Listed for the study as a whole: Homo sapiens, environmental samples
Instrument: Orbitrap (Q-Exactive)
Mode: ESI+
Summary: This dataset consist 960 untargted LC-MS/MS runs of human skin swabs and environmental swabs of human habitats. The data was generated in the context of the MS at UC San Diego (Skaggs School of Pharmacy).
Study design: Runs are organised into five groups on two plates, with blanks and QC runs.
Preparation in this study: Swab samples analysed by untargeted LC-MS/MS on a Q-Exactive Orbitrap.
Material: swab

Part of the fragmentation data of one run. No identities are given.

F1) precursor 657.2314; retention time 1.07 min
139.0406/4.0  144.0826/3.2  146.0598/18.2  159.0928/2.5  188.0705/100.0  189.0739/13.7  205.0971/37.6  206.1035/5.0  291.0901/2.9

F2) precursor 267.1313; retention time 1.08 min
75.0647/4.5  81.0712/3.4  84.0457/5.3  91.0555/3.5  99.0454/3.7  101.0723/3.4  109.0660/3.2  110.0726/3.9  120.0810/56.8  121.0399/8.7  121.0844/6.1  125.0615/3.3  136.0636/4.0  149.0607/5.9  166.0863/100.0  167.0920/10.6  203.1199/2.6  207.0992/46.3  208.1011/6.6  209.0819/5.1  221.1285/18.8  231.0773/6.0  249.0869/68.3  249.1255/9.0  250.0895/8.9  257.0804/7.5

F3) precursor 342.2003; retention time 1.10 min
85.0299/2.8  86.0978/3.2  97.0298/3.5  105.0341/7.5  110.0717/7.6  114.0917/100.0  115.0880/6.1  115.0963/7.9  116.0724/3.8  140.0701/6.4  156.0791/5.6  163.0753/9.8  181.0494/48.7  182.0557/4.3  183.1154/2.7  229.1205/2.3  296.2020/3.6  312.1969/4.2

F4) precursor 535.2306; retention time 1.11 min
118.0656/2.1  144.0807/2.7  146.0601/17.6  147.0655/2.2  159.0940/2.1  188.0706/100.0  189.0741/13.0  198.0875/6.8  205.0972/37.0  206.1005/6.0

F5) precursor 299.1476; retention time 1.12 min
81.0710/1.1  86.0978/2.5  95.0503/2.0  97.0661/1.0  99.0455/2.9  99.0816/1.0  109.0662/2.1  110.0724/1.1  114.0916/10.2  116.0717/1.2  118.0878/2.3  121.0409/0.9  123.0813/1.0  127.0763/1.1  136.0629/0.9  139.0410/1.1  139.0521/3.0  151.0406/1.1  155.0837/1.2  199.0979/2.5  239.1026/0.9  239.1252/19.9  240.1316/3.2  241.1052/5.1  281.1070/1.2  281.1417/8.2  282.1446/1.9  299.1461/100.0

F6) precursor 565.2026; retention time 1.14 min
144.0827/3.1  146.0601/18.5  159.0941/2.6  188.0473/3.1  188.0706/100.0  189.0741/14.8  205.0971/36.9  206.1006/5.1  565.2017/3.1

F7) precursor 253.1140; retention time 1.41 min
95.0498/4.0  99.0444/3.7  109.0651/3.9  110.0724/2.2  123.0814/2.3  125.0607/2.2  151.0370/2.4  153.0915/2.2  166.0867/2.0  193.0836/100.0  194.0871/11.2  195.1005/2.1  209.1381/2.3  223.0941/2.6  237.1097/2.3

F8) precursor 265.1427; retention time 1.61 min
93.0704/30.4  95.0496/37.4  105.0702/43.5  109.0651/35.0  119.0857/59.8  120.0810/49.7  121.0650/39.7  131.0855/30.3  135.0804/95.0  145.1011/32.5  147.0804/45.1  157.1011/30.0  159.0804/45.8  159.1168/52.7  161.0961/55.7  165.0909/55.7  173.0960/33.8  173.1324/30.4  175.0753/100.0  175.1141/56.1  187.1117/66.4  193.0860/29.2  201.1273/56.2  203.1065/78.5  211.1116/31.1  217.1221/33.9  229.1221/42.0  247.1327/74.8

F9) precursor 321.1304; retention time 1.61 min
86.0978/1.9  95.0504/1.0  95.0865/0.6  99.0455/1.2  112.0885/1.7  116.0721/1.3  120.0824/1.9  121.0410/1.1  123.0822/1.1  127.0765/0.7  139.0406/1.7  139.0767/0.6  142.1246/1.5  143.1281/1.8  165.0920/0.8  175.1190/5.5  181.0524/1.7  183.1031/1.0  187.1544/0.6  205.1247/1.2  207.0922/1.6  241.1474/1.2  257.0721/0.7  303.1409/5.7  305.1103/0.6  305.1393/1.8  305.1676/2.3  321.1302/100.0

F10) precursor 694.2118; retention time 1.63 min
123.0457/6.8  139.0389/100.0  140.0423/8.2  151.0406/3.1  163.0410/8.3  179.0338/10.2  245.0443/6.7  255.0660/4.0  259.0603/8.9  269.0482/4.0  271.0597/7.8  283.0598/31.4  284.0635/7.2  287.0547/21.8  288.0581/4.3  299.0548/13.8  300.0637/2.6  301.0702/20.8  302.0736/3.9  311.0592/3.4  411.1164/2.7  421.0914/19.4  422.0938/5.5  439.1023/18.9  440.1058/5.9  591.1512/11.7  592.1526/4.2

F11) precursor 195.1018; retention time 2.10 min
93.0703/39.5  95.0496/30.3  95.0860/20.2  97.0289/22.4  97.0653/21.8  99.0445/25.4  107.0495/25.6  107.0859/44.3  109.0651/41.6  109.1014/20.6  119.0857/20.7  120.0811/28.0  121.0650/20.2  131.0856/24.5  133.1029/21.2  135.0805/100.0  137.0598/27.1  137.0961/52.6  138.0661/24.8  139.0390/27.3  149.0960/47.9  151.0390/21.0  151.1117/22.7  153.0909/37.1  159.0804/20.8  177.0910/51.2  179.1066/33.4  195.1041/88.9

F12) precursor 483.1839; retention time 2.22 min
137.0596/1.5  184.0761/0.5  215.1392/0.8  303.0866/0.6  351.1469/0.5  483.1841/100.0

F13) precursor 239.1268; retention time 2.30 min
85.0300/24.2  85.0664/16.6  93.0716/18.8  95.0508/42.4  95.0872/16.6  97.0665/20.3  99.0458/62.1  107.0874/21.3  109.0666/29.2  111.0823/58.4  119.0874/18.7  123.0824/76.5  125.0617/16.2  135.0825/24.0  137.0981/36.3  153.0934/20.4  161.0987/31.9  163.0779/21.0  163.1143/22.7  165.0931/15.0  179.1096/20.6  181.1254/15.9  203.1101/24.1  205.1258/16.5  220.1013/15.2  221.1211/61.4  223.1368/22.9  239.1302/100.0

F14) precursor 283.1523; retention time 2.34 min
93.0703/8.1  95.0496/45.5  95.0859/7.6  97.0652/9.6  99.0445/28.5  101.0601/7.3  107.0859/8.8  109.0651/15.3  111.0807/8.1  113.0599/6.8  119.0857/7.6  123.0806/11.4  125.0599/7.5  125.0962/8.7  137.0961/7.3  139.0753/9.8  153.0909/20.0  161.0960/7.4  163.1116/6.9  165.0909/12.3  183.1017/10.4  189.0909/7.6  205.1222/9.6  207.1014/9.7  225.1106/16.9  247.1325/13.0  265.1422/28.1  283.1511/100.0

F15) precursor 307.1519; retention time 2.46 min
81.0705/2.6  85.0653/2.7  93.0704/2.7  95.0496/3.6  95.0861/3.3  99.0445/7.5  99.0808/4.4  107.0858/4.5  109.0651/5.3  119.0858/2.6  121.0399/3.5  123.0806/5.2  125.0962/3.8  127.0754/2.7  133.1012/2.5  135.0803/3.4  139.0501/7.1  145.1031/2.5  149.0961/3.8  153.0910/2.5  163.1115/2.8  167.0681/7.1  181.0493/3.6  205.1222/4.2  211.0752/3.4  289.1463/7.5  291.2001/3.7  307.1512/100.0

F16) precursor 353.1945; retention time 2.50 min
89.0602/2.8  93.0704/2.9  95.0506/4.3  95.0860/3.5  99.0456/4.3  107.0858/3.8  109.0652/4.5  111.0820/2.8  121.0399/5.0  123.0441/3.1  123.0806/3.6  125.0614/2.7  125.0962/3.7  133.1012/5.9  135.0822/3.0  136.0756/5.5  137.0960/3.9  139.0519/4.8  148.0777/2.8  149.0960/2.6  153.0908/2.6  165.0546/6.5  182.0811/5.6  295.1576/2.9  308.1865/3.1  335.1899/5.4  337.1746/3.9  353.1938/100.0

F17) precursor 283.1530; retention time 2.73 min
83.0497/5.7  93.0703/9.3  95.0496/8.6  95.0860/9.8  97.0652/17.2  99.0445/100.0  100.0478/6.6  101.0601/7.8  107.0858/7.5  109.0651/9.0  109.1014/6.2  111.0807/9.1  119.0858/6.6  123.0806/10.6  125.0598/12.8  135.0804/8.6  137.0960/10.7  139.0753/10.2  155.1065/7.4  163.1115/6.9  165.0908/18.2  183.1014/20.1  205.1222/6.4  207.1015/8.7  223.1317/5.8  247.1325/6.6  265.1439/10.3  283.1513/77.2

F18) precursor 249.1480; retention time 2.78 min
81.0705/13.7  85.0654/14.7  93.0703/14.5  99.0445/18.0  105.0702/13.9  107.0859/17.2  109.0651/20.4  111.0809/14.1  119.0858/13.9  121.0650/14.0  123.0806/21.6  125.0963/14.6  131.0857/20.4  133.1013/17.4  135.0806/15.1  145.1011/17.7  149.0962/17.6  159.0804/24.0  161.0962/12.7  163.1119/13.9  173.0959/14.6  187.0752/21.1  189.0912/15.5  189.1273/23.1  191.1058/28.2  231.1377/22.5  233.1534/14.8  249.1507/100.0

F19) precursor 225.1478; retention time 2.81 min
81.0705/12.0  93.0703/14.7  95.0496/17.7  95.0860/13.4  99.0445/39.1  107.0859/17.3  109.0651/14.9  109.1015/25.9  111.0807/12.0  119.0858/13.0  121.1014/18.9  123.0806/26.1  125.0962/16.0  133.1012/16.2  135.0805/12.6  137.0961/29.7  149.0961/25.8  151.1117/16.1  161.0960/14.0  167.0704/11.9  167.1066/27.6  189.0910/15.0  189.1271/16.3  207.1034/13.2  207.1379/100.0  208.1416/16.2  209.1537/15.0  225.1462/96.7

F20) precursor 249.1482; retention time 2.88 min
81.0705/18.8  85.0653/16.2  93.0703/23.4  95.0495/17.6  95.0860/17.9  99.0445/27.1  105.0703/19.9  107.0859/21.0  109.0651/22.6  119.0857/23.1  121.0651/22.1  123.0806/20.7  131.0858/22.7  133.1013/22.9  135.0805/19.9  137.0978/17.4  145.1011/31.2  147.1168/19.7  161.0961/16.7  163.1117/40.0  171.1192/17.2  173.0962/18.7  177.0545/16.8  189.1271/25.6  191.1061/27.2  231.1379/22.7  233.1534/28.3  249.1510/100.0

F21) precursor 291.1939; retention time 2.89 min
81.0705/46.3  85.0654/43.4  86.0970/53.1  95.0860/61.7  99.0445/93.4  99.0808/56.7  107.0858/66.3  109.0651/66.5  119.0857/52.1  121.0399/62.5  121.1014/46.0  123.0442/44.5  123.0807/86.9  125.0962/80.1  127.1119/72.7  133.1012/52.4  135.0805/56.2  139.0391/44.6  145.1012/55.7  147.1167/47.4  149.0960/63.1  155.1066/45.1  163.1117/70.2  185.1730/100.0  186.1759/66.3  187.1784/65.6  273.1848/45.2  275.1053/43.1

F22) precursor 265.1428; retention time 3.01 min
93.0703/17.2  95.0496/20.7  95.0859/14.7  99.0444/35.6  107.0859/19.3  109.0651/24.5  111.0444/17.1  119.0857/19.6  121.0648/17.4  123.0806/19.7  131.0855/16.7  135.0805/17.7  145.1012/19.6  149.0960/16.8  161.0959/21.0  167.1065/14.8  171.1167/18.8  173.0959/16.0  187.1118/14.5  189.1272/18.8  191.1065/21.9  193.0859/16.0  205.1221/15.0  231.1378/32.5  247.1383/16.3  249.1158/21.1  249.1521/31.5  265.1417/100.0

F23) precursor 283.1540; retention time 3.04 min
85.0289/15.9  93.0703/20.5  95.0495/23.7  95.0859/23.5  97.0652/19.6  99.0444/76.4  101.0601/38.2  107.0858/20.4  109.0651/23.3  111.0809/17.9  121.0300/22.7  123.0806/19.2  125.0599/16.1  137.0961/29.2  145.1030/16.9  155.1066/18.3  161.0960/16.6  163.1116/22.2  165.0908/18.8  167.1065/16.7  187.1116/15.7  205.1223/48.2  223.1327/79.0  224.1362/15.5  247.1366/61.8  265.1429/100.0  266.1504/22.6  283.1570/66.8

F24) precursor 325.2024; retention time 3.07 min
81.0705/28.9  83.0497/31.0  85.0653/28.0  93.0703/44.4  95.0497/38.3  95.0860/33.1  97.0652/30.1  99.0445/100.0  99.0808/28.7  107.0859/62.2  109.0651/66.2  111.0807/28.0  119.0857/29.6  121.1013/28.5  123.0806/52.7  125.0962/71.5  127.0755/46.4  133.1012/28.8  135.0805/40.6  137.0597/30.6  137.0960/28.2  149.0960/28.3  153.0909/29.1  163.1117/30.2  165.0909/27.9  205.1221/35.3  289.1841/33.9  307.1956/36.3

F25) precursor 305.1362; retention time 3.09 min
81.0705/3.8  85.0653/2.5  93.0704/3.3  95.0497/4.2  95.0860/4.4  97.0653/2.4  99.0445/6.6  107.0859/4.0  109.0651/5.0  109.1014/2.4  119.0871/2.5  121.1013/3.2  123.0807/4.9  133.1012/3.0  135.0805/4.8  137.0961/2.5  145.1013/2.6  149.0959/3.3  151.0753/3.0  161.0982/3.0  163.1118/3.2  165.0911/2.7  170.1540/5.6  171.1574/2.7  259.1688/3.0  287.1687/3.1  289.1846/3.3  305.1355/100.0

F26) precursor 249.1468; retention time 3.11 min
81.0705/4.8  85.0654/8.0  93.0704/8.1  95.0860/5.9  99.0445/8.6  105.0703/7.2  107.0859/7.7  109.0652/9.3  119.0859/6.1  121.0650/5.9  121.1014/5.8  123.0807/7.7  131.0856/8.3  133.1013/6.5  135.0804/5.9  145.1012/8.5  147.1166/5.2  149.0962/5.0  159.0804/6.3  171.1167/5.2  175.1115/5.8  187.0755/4.8  189.0914/4.6  189.1273/6.6  191.1064/6.2  231.1382/5.4  233.1537/5.3  249.1503/100.0

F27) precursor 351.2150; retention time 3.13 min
81.0706/49.4  93.0703/51.1  95.0496/51.1  95.0860/51.9  99.0445/100.0  101.0600/38.0  107.0859/68.7  109.0651/92.9  111.0808/43.7  119.0857/39.9  121.0650/37.1  123.0806/72.0  125.0962/69.7  127.0755/45.1  133.1013/40.6  135.0805/45.5  145.1012/42.9  149.0961/57.8  153.0912/48.9  163.1120/48.3  165.0909/46.4  167.1067/48.7  235.0938/95.0  251.1253/82.8  293.1408/36.7  293.1779/40.2  333.2104/69.9  335.1848/51.3

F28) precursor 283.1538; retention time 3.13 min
81.0705/26.3  93.0703/31.3  95.0496/28.7  95.0860/38.8  97.0653/30.1  99.0445/96.6  101.0601/35.6  107.0495/88.6  107.0858/31.0  109.0651/34.2  109.1027/22.9  111.0807/25.2  119.0858/25.8  121.1014/23.7  123.0806/26.2  135.1170/24.3  137.0961/38.0  145.1012/27.9  163.1117/47.9  165.0934/28.1  183.1016/56.7  205.1223/47.8  223.1326/60.1  227.1273/29.4  247.1327/53.2  253.0895/35.4  265.1431/100.0  283.1575/60.0

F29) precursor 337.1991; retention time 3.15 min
81.0705/3.1  93.0703/3.6  95.0506/3.2  95.0860/4.2  97.0652/2.7  99.0445/5.8  107.0858/4.4  109.0652/5.2  111.0807/3.6  119.0871/2.5  121.0650/2.3  121.1013/2.7  123.0821/4.3  125.0598/2.9  125.0961/5.1  127.0754/2.5  133.1012/2.6  135.0805/3.9  137.0961/2.4  139.0755/2.3  149.0962/3.2  151.0754/2.7  153.0909/3.6  163.1138/2.3  165.0933/2.9  215.1273/5.4  319.1945/3.4  337.1981/100.0

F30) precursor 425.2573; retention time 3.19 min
81.0705/9.7  85.0653/11.1  86.0970/7.2  93.0703/9.7  95.0496/13.2  95.0859/9.1  97.0653/10.2  99.0445/17.8  107.0859/15.0  109.0651/16.2  111.0807/8.9  119.0857/7.5  120.0810/11.5  121.0651/7.4  123.0806/14.9  125.0963/20.4  127.0755/8.1  135.0805/10.0  141.0910/9.5  143.1069/8.3  149.0963/9.7  153.0910/10.2  165.0909/8.8  167.1066/7.1  283.1502/9.4  309.1667/8.7  351.2174/7.4  425.2544/100.0

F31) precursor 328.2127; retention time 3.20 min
81.0705/73.6  83.0497/57.4  93.0704/79.8  95.0496/63.6  95.0860/100.0  97.0653/70.0  99.0444/94.5  99.0809/56.6  107.0858/93.1  109.0664/77.3  109.1016/56.4  111.0821/61.9  121.1014/58.4  123.0807/95.3  125.0598/56.2  125.0963/94.3  127.0755/71.6  127.1119/55.8  133.1013/48.6  135.0822/55.8  137.0598/87.8  137.0962/58.7  153.0910/57.6  155.1066/58.6  163.0753/49.6  167.1068/49.5  209.1175/50.5  265.1432/65.1

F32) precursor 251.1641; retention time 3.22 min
81.0705/35.1  85.0653/69.3  93.0703/69.1  95.0496/31.4  95.0860/34.5  99.0445/71.4  105.0702/48.2  107.0859/52.7  109.0651/48.4  109.1015/34.0  113.0600/27.2  119.0858/34.7  121.1029/26.4  123.0806/66.8  125.0962/66.0  131.0856/25.6  133.1012/73.6  135.0804/40.8  135.1186/28.8  145.1012/27.6  147.1187/39.6  149.0961/28.6  151.1117/50.6  157.1011/28.7  173.1325/28.5  175.1117/56.3  233.1534/50.1  251.1670/100.0

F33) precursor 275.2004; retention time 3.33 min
81.0705/31.0  93.0704/42.3  95.0495/20.8  95.0860/47.1  99.0445/36.6  105.0703/32.2  107.0859/50.6  109.0651/31.9  109.1015/30.8  119.0859/38.3  121.1014/56.1  123.0806/31.5  131.0872/29.1  133.1012/39.3  135.0806/32.9  137.0960/28.8  145.1012/24.2  147.1167/40.9  149.0961/31.7  149.1344/29.9  151.0390/39.0  157.1032/24.8  159.1168/29.5  171.1191/21.6  176.0471/20.3  189.1274/100.0  199.1482/22.3  257.1898/25.7

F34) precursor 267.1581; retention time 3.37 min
81.0704/35.2  85.0653/29.4  93.0704/34.3  95.0860/39.2  97.0652/27.9  99.0445/54.5  101.0601/25.9  105.0702/25.8  107.0859/40.3  109.0651/42.8  119.0857/27.7  121.1014/35.5  123.0806/41.1  125.0598/27.1  127.0754/25.7  135.0805/30.8  145.1011/27.9  149.0961/28.5  163.1116/26.0  165.0910/33.7  167.1066/25.3  183.1015/52.7  189.1300/29.3  191.1066/36.3  209.1171/37.1  231.1379/35.4  249.1481/53.0  267.1573/100.0

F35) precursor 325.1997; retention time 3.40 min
81.0704/66.6  83.0497/52.9  85.0653/45.6  93.0703/70.4  95.0496/51.4  95.0860/78.6  97.0653/66.7  99.0445/99.3  107.0859/79.8  109.0651/72.0  109.1015/56.3  111.0807/49.2  119.0858/47.9  121.1013/55.7  123.0806/84.1  125.0962/69.6  127.0754/48.3  127.1118/66.8  133.1011/46.0  135.0805/58.1  137.0598/52.9  149.0961/45.6  155.1066/51.4  209.1568/44.2  289.1844/48.6  291.1998/44.1  307.1893/43.5  325.2038/100.0

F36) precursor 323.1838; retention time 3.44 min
81.0705/10.2  83.0497/12.0  86.0970/8.9  93.0704/15.0  95.0496/11.2  95.0859/13.3  97.0653/9.3  99.0445/20.0  107.0859/16.8  109.0651/16.8  109.1016/9.1  111.0820/10.9  119.0857/9.5  121.0650/8.7  123.0806/15.4  125.0962/15.9  133.1012/11.0  135.0804/22.4  137.0961/9.3  145.1011/8.8  149.0960/11.8  151.1117/8.9  153.0910/13.0  161.0962/9.8  289.1843/11.8  305.1791/9.5  307.1952/10.0  323.1824/100.0

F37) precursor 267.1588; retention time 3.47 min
81.0704/37.8  85.0653/33.4  93.0703/42.3  95.0860/43.5  97.0652/36.8  99.0445/58.9  101.0601/39.1  105.0702/33.4  107.0859/42.5  109.0651/37.3  111.0808/26.8  119.0858/32.7  121.1013/52.3  123.0806/36.6  125.0597/24.9  133.1012/28.4  135.0804/26.8  145.1012/34.9  149.0961/29.1  163.1117/30.1  181.1223/38.9  183.1015/49.7  189.1272/36.9  191.1066/40.1  209.1171/42.9  231.1378/42.6  249.1523/53.2  267.1617/100.0

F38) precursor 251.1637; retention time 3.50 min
81.0705/19.2  85.0653/19.7  93.0703/41.7  95.0496/19.8  95.0859/18.5  99.0444/20.9  105.0702/17.0  107.0859/29.1  109.0651/22.2  109.1015/26.8  111.0807/13.6  119.0857/17.0  121.1014/17.0  123.0806/27.7  125.0962/20.4  133.1012/32.6  135.0821/11.2  137.0961/11.1  145.1031/15.4  147.1169/24.2  149.0961/14.0  151.1117/23.0  157.1012/11.6  175.1116/20.0  233.1534/21.5  235.1689/14.7  247.0851/21.8  251.1622/100.0

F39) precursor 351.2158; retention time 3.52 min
81.0704/3.8  93.0704/4.3  95.0860/4.2  99.0445/6.3  107.0858/5.5  109.0650/4.7  109.1015/3.3  111.0807/3.2  121.1014/3.3  123.0806/4.7  125.0599/3.7  125.0962/5.0  127.0755/3.2  135.0805/3.4  137.0961/3.4  145.1012/3.2  147.1168/3.2  149.0960/5.0  163.1118/3.3  165.0910/4.9  167.1066/4.5  183.1016/7.2  195.1014/3.2  209.1169/6.9  251.1250/5.2  293.1744/10.7  333.2050/7.0  351.2143/100.0

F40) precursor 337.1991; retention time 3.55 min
81.0704/0.9  93.0704/1.2  95.0496/1.2  95.0860/1.4  99.0444/1.3  107.0859/1.7  109.0652/1.7  111.0808/1.1  119.0857/1.0  120.0813/1.0  121.1016/1.0  123.0806/1.6  125.0598/0.9  125.0963/1.5  127.1119/0.9  133.1013/1.1  135.0805/1.2  137.0960/0.9  142.0475/2.1  149.0961/1.2  151.0773/0.9  153.0930/1.2  249.1499/1.0  281.2202/1.1  291.1616/1.0  307.0963/1.2  319.1887/2.4  337.1982/100.0

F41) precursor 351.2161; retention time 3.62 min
81.0703/8.3  93.0703/12.9  95.0859/10.4  99.0444/20.0  101.0611/10.8  107.0858/12.9  109.0650/11.3  109.1015/7.8  111.0819/9.1  119.0870/8.9  121.1012/8.9  123.0806/11.8  125.0598/7.8  125.0962/11.1  133.1012/7.4  135.0803/9.0  147.1167/8.0  149.0959/9.8  153.0909/8.3  165.0908/8.8  167.1065/9.2  183.1014/16.3  189.1273/7.4  209.1202/12.7  293.1791/14.4  315.1950/8.3  333.2052/16.3  351.2198/100.0

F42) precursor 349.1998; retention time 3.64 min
81.0704/3.1  93.0704/4.6  95.0858/4.2  99.0444/8.0  101.0600/3.4  107.0858/4.8  109.0650/4.3  111.0819/3.2  121.1012/3.4  123.0805/4.0  125.0977/4.7  133.0625/3.9  135.0803/3.5  145.1011/3.3  147.0809/3.0  149.0961/4.8  165.0908/3.5  167.1087/3.2  175.0729/6.3  183.1015/6.2  189.1271/3.2  190.0965/3.5  195.1013/3.0  209.1200/3.6  293.1743/4.9  315.1951/3.5  333.2054/6.6  349.1982/100.0

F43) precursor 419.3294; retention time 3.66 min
102.0916/2.0  127.1118/5.7  167.0701/3.7  184.1695/100.0  185.1729/12.9  236.1674/14.9  237.1692/2.5  330.1093/2.6  419.3292/13.4

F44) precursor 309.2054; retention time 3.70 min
81.0704/19.3  83.0497/25.0  93.0703/22.1  95.0859/24.6  99.0444/86.8  99.0808/18.4  107.0858/30.4  109.0650/34.5  109.1014/22.5  119.0856/22.3  121.1013/21.1  123.0806/35.4  125.0962/31.9  127.1118/39.8  135.0804/20.0  137.0960/21.4  149.0959/20.1  153.0909/21.2  155.1064/24.6  163.1116/30.1  165.0908/18.0  187.1118/19.0  193.1224/18.5  205.1221/100.0  223.1326/69.0  273.1848/29.2  291.1947/75.1  309.2089/68.2

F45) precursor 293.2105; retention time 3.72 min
81.0705/70.1  93.0704/82.3  95.0860/81.3  99.0445/93.0  99.0808/72.5  105.0703/56.9  107.0859/100.0  109.0651/78.3  109.1016/56.4  111.0807/59.6  119.0858/77.3  121.1014/62.3  123.0806/82.7  125.0599/52.3  125.0962/91.5  127.0755/74.4  127.1118/79.7  133.1013/60.7  137.0963/53.0  147.1169/53.0  149.0960/78.3  151.1118/58.7  153.0909/60.5  155.1087/57.4  159.1169/55.6  209.1174/54.3  275.2050/68.2  277.1845/54.2

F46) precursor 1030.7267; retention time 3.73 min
79.0548/2.2  81.0340/4.3  81.0704/2.1  95.0495/2.1  105.0701/2.3  167.0706/4.4  181.0496/2.4  207.0652/2.0  212.1727/3.4  212.2007/100.0  213.2041/11.4  315.2639/13.5  316.2664/2.0

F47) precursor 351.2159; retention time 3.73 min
81.0705/8.1  93.0704/13.1  95.0861/9.0  97.0652/7.7  99.0445/22.4  107.0858/13.0  109.0651/10.9  111.0820/10.7  119.0872/8.8  121.1014/9.1  123.0806/12.4  125.0599/8.5  125.0962/25.4  133.1030/8.0  135.0807/8.9  139.0753/8.9  147.1168/8.0  149.0961/13.7  163.1117/8.0  165.0932/8.6  167.1065/11.0  183.1015/12.5  189.1301/10.5  209.1169/17.0  293.1740/9.4  315.2003/10.8  333.2056/17.6  351.2203/100.0

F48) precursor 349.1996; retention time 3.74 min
83.0497/2.3  93.0703/3.4  95.0859/3.0  99.0444/7.1  101.0601/2.3  107.0858/3.9  109.0650/3.6  111.0807/2.4  119.0858/2.7  121.1013/2.8  123.0806/3.8  125.0598/2.3  125.0962/6.8  135.0805/3.6  137.0961/2.4  139.0753/2.6  145.1029/2.3  149.0959/4.2  165.0912/2.6  167.1065/3.2  175.0758/2.9  183.1016/3.5  189.1273/2.9  209.1199/2.8  293.1742/3.1  315.1942/3.5  333.2060/5.9  349.1983/100.0

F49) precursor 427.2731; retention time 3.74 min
79.0548/37.4  81.0706/53.1  83.0497/64.0  85.0654/43.3  93.0703/99.3  95.0496/55.3  95.0860/57.5  97.0652/40.7  99.0445/96.2  99.0809/41.6  105.0702/45.3  107.0859/87.9  109.0651/90.1  109.1014/37.6  111.0809/43.2  119.0857/38.6  123.0441/54.3  123.0805/62.2  125.0963/100.0  127.0755/62.2  127.1117/42.0  133.1011/59.5  135.0804/41.1  149.0961/45.8  151.1136/40.1  163.1117/38.1  165.0910/36.9  275.1277/44.0

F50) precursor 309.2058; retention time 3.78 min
81.0704/27.6  85.0654/31.2  93.0704/38.5  95.0860/37.3  99.0445/59.9  99.0809/34.7  105.0703/25.9  107.0858/52.3  109.0651/34.5  109.1015/46.8  119.0857/31.8  121.1014/37.7  123.0806/50.2  125.0962/53.6  127.1118/46.6  133.1013/30.7  135.0804/27.1  137.0961/25.1  149.0960/29.0  151.1117/31.4  153.0909/25.7  163.1116/28.3  205.1222/41.1  223.1327/29.3  275.2050/27.0  291.2002/59.5  293.2154/24.7  309.2091/100.0

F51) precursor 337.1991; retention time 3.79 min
81.0705/6.1  93.0703/6.3  95.0496/4.8  95.0859/6.9  97.0652/3.9  99.0445/6.6  99.0807/3.7  107.0859/10.0  109.0651/6.7  109.1015/4.1  111.0807/3.8  119.0857/4.4  121.1013/4.3  123.0806/6.7  125.0962/7.5  127.1118/4.4  133.1028/4.0  135.0804/4.3  137.0595/4.2  149.0980/5.2  153.0930/4.5  167.1065/7.0  250.1438/3.7  253.0157/6.1  307.0962/5.2  311.0583/4.7  319.1679/4.4  337.1982/100.0
